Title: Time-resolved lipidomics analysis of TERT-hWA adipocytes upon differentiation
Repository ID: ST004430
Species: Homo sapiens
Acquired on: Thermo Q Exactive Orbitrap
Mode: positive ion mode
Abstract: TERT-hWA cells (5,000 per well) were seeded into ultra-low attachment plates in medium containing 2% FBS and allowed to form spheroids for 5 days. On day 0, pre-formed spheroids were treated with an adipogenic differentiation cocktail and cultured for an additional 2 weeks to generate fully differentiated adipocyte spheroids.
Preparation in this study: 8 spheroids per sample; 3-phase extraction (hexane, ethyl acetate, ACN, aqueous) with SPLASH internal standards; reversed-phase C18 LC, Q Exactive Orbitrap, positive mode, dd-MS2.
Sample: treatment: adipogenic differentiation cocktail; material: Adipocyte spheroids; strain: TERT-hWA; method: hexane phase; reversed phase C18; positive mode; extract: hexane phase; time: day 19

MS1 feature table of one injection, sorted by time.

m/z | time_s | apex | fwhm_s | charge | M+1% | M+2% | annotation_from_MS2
300.2019 | 47 | 1.6e7 | 11 | 1 | 13 | - | C12H26O7 [M+NH4]+
256.1757 | 47 | 9.9e6 | 11 | 1 | 12 | - | C10H22O6 [M+NH4]+
344.2280 | 47 | 9.3e6 | 11 | 1 | 15 | - | C14H30O8 [M+NH4]+
283.1754 | 47 | 5.8e6 | 11 | - | - | - |
284.2070 | 47 | 5.1e6 | 11 | 1 | 12 | 1 |
388.2543 | 47 | 4.9e6 | 11 | 1 | 18 | - |
432.2808 | 47 | 3.0e6 | 11 | - | - | - |
284.1877 | 47 | 2.9e6 | 8 | - | - | - |
261.1120 | 47 | 2.1e6 | 8 | - | - | - |
300.1834 | 47 | 2.0e6 | 8 | - | - | - |
476.3070 | 47 | 1.7e6 | 13 | - | - | - |
328.2133 | 47 | 1.7e6 | 8 | - | - | - |
328.2331 | 47 | 1.6e6 | 11 | 1 | 14 | 4 |
314.1811 | 47 | 1.3e6 | 8 | - | - | - |
520.3332 | 47 | 1.1e6 | 8 | - | - | - | C22H50NO12+
372.2229 | 47 | 1.1e6 | 11 | - | - | - |
402.2337 | 47 | 1.0e6 | 8 | 1 | 20 | - |
327.2015 | 47 | 8.8e5 | 8 | - | - | - | C14H30O8 [M+H]+
416.2493 | 47 | 7.4e5 | 8 | - | - | - |
283.1914 | 47 | 7.3e5 | 8 | - | - | - |
564.3595 | 47 | 6.8e5 | 8 | - | - | - | C24H54NO13+
270.1549 | 47 | 5.8e5 | 8 | - | - | - |
372.2593 | 47 | 5.5e5 | 11 | - | - | - |
460.2758 | 47 | 5.2e5 | 8 | - | - | - |
287.1284 | 47 | 5.1e5 | 8 | - | - | - |
253.1284 | 47 | 4.7e5 | 8 | - | - | - |
372.2402 | 47 | 4.4e5 | 8 | - | - | - |
282.1721 | 47 | 3.9e5 | 11 | - | - | - |
327.2177 | 47 | 3.9e5 | 8 | - | - | - |
504.3021 | 47 | 3.4e5 | 8 | - | - | - |
354.2295 | 47 | 3.2e5 | 8 | - | - | - |
252.1614 | 47 | 3.1e5 | 19 | - | - | - |
264.1445 | 49 | 7.2e6 | 8 | 1 | 12 | - | C11H22NO6+
284.1707 | 49 | 3.7e6 | 11 | - | - | - |
328.1968 | 49 | 3.6e6 | 11 | 1 | 15 | 6 | C13H30NO8+
314.2175 | 49 | 3.2e6 | 11 | 1 | 14 | - |
318.1526 | 49 | 3.0e6 | 8 | 1 | 11 | - |
267.1441 | 49 | 2.6e6 | 11 | - | - | - | C11H23O7+
341.2285 | 49 | 2.6e6 | 8 | 1 | 16 | - |
270.1914 | 49 | 2.6e6 | 11 | - | - | - |
312.2019 | 49 | 1.8e6 | 11 | - | - | - | C13H30NO7+
268.1757 | 49 | 1.6e6 | 11 | - | - | - |
272.1107 | 49 | 1.6e6 | 8 | - | - | - |
298.1863 | 49 | 1.5e6 | 11 | - | - | - | C12H28NO7+
298.2227 | 49 | 1.2e6 | 8 | - | - | - |
254.1965 | 49 | 1.2e6 | 8 | - | - | - |
402.2701 | 49 | 1.2e6 | 11 | - | - | - |
342.2125 | 49 | 1.1e6 | 13 | 1 | 28 | - |
386.2388 | 49 | 7.3e5 | 11 | 1 | 26 | - | C16H36NO9+
356.2283 | 49 | 7.1e5 | 8 | - | - | - |
254.1601 | 49 | 7.1e5 | 11 | - | - | - |
282.1914 | 49 | 6.2e5 | 11 | - | - | - | C12H28NO6+
342.2487 | 49 | 5.6e5 | 8 | - | - | - |
446.2964 | 49 | 5.5e5 | 11 | - | - | - |
326.2175 | 49 | 4.3e5 | 11 | - | - | - |
282.1551 | 49 | 4.2e5 | 8 | - | - | - |
430.2653 | 49 | 3.6e5 | 11 | - | - | - |
400.2546 | 49 | 3.5e5 | 11 | - | - | - |
399.2509 | 49 | 2.9e5 | 8 | - | - | - |
252.1808 | 49 | 2.8e5 | 13 | - | - | - |
490.3227 | 49 | 2.7e5 | 11 | - | - | - |
266.1600 | 49 | 2.6e5 | 13 | - | - | - |
310.2048 | 49 | 2.6e5 | 11 | - | - | - |
385.2355 | 49 | 2.5e5 | 8 | - | - | - |
251.1857 | 52 | 2.2e6 | 8 | 1 | 13 | 13 |
268.2121 | 52 | 1.5e6 | 8 | - | - | - |
296.2435 | 52 | 1.0e6 | 8 | - | - | - |
312.2382 | 52 | 6.8e5 | 16 | - | - | - | C14H34NO6+
400.2183 | 52 | 4.7e5 | 11 | - | - | - | C16H34NO10+
308.2434 | 52 | 3.8e5 | 8 | - | - | - |
285.1676 | 52 | 3.7e5 | 8 | - | - | - |
273.1675 | 52 | 3.4e5 | 11 | - | - | - |
292.2122 | 52 | 3.2e5 | 16 | - | - | - |
290.2329 | 52 | 2.7e5 | 16 | - | - | - |
255.1577 | 52 | 2.6e5 | 16 | - | - | - |
309.2273 | 52 | 2.5e5 | 13 | - | - | - |
252.2172 | 54 | 2.7e6 | 8 | - | - | - |
323.2180 | 54 | 6.1e5 | 11 | - | - | - |
322.1863 | 54 | 4.6e5 | 11 | 1 | 14 | - |
369.2599 | 54 | 3.3e5 | 11 | - | - | - |
353.2285 | 57 | 1.1e6 | 8 | - | - | - |
262.1288 | 57 | 9.5e5 | 8 | - | - | - | C11H20NO6+
308.1707 | 57 | 2.9e5 | 11 | - | - | - |
257.1287 | 60 | 7.5e5 | 8 | - | - | - | C15H17N2O2+
279.0937 | 60 | 5.4e5 | 11 | 1 | 20 | - |
327.0083 | 60 | 5.4e5 | 13 | - | - | - |
329.0053 | 60 | 5.2e5 | 13 | - | - | - |
372.0663 | 60 | 3.7e5 | 11 | 1 | 13 | 101 |
354.2853 | 79 | 3.0e5 | 11 | - | - | - | C17H40NO6+
323.2219 | 81 | 2.6e5 | 8 | - | - | - |
356.2434 | 81 | 2.5e5 | 13 | 1 | 22 | - |
348.2382 | 84 | 6.2e6 | 11 | 1 | 18 | 3 |
320.2070 | 84 | 5.5e6 | 11 | - | - | - | C15H30NO6+
325.1624 | 84 | 4.4e5 | 13 | - | - | - |
294.2067 | 89 | 7.1e6 | 11 | 1 | 19 | - | C17H28NO3+
322.2379 | 89 | 6.8e6 | 11 | 1 | 20 | - |
277.1802 | 89 | 4.4e5 | 11 | - | - | - |
384.2749 | 89 | 3.0e5 | 19 | 1 | 25 | - |
382.2593 | 92 | 3.4e5 | 11 | - | - | - |
339.2170 | 92 | 2.9e5 | 11 | - | - | - |
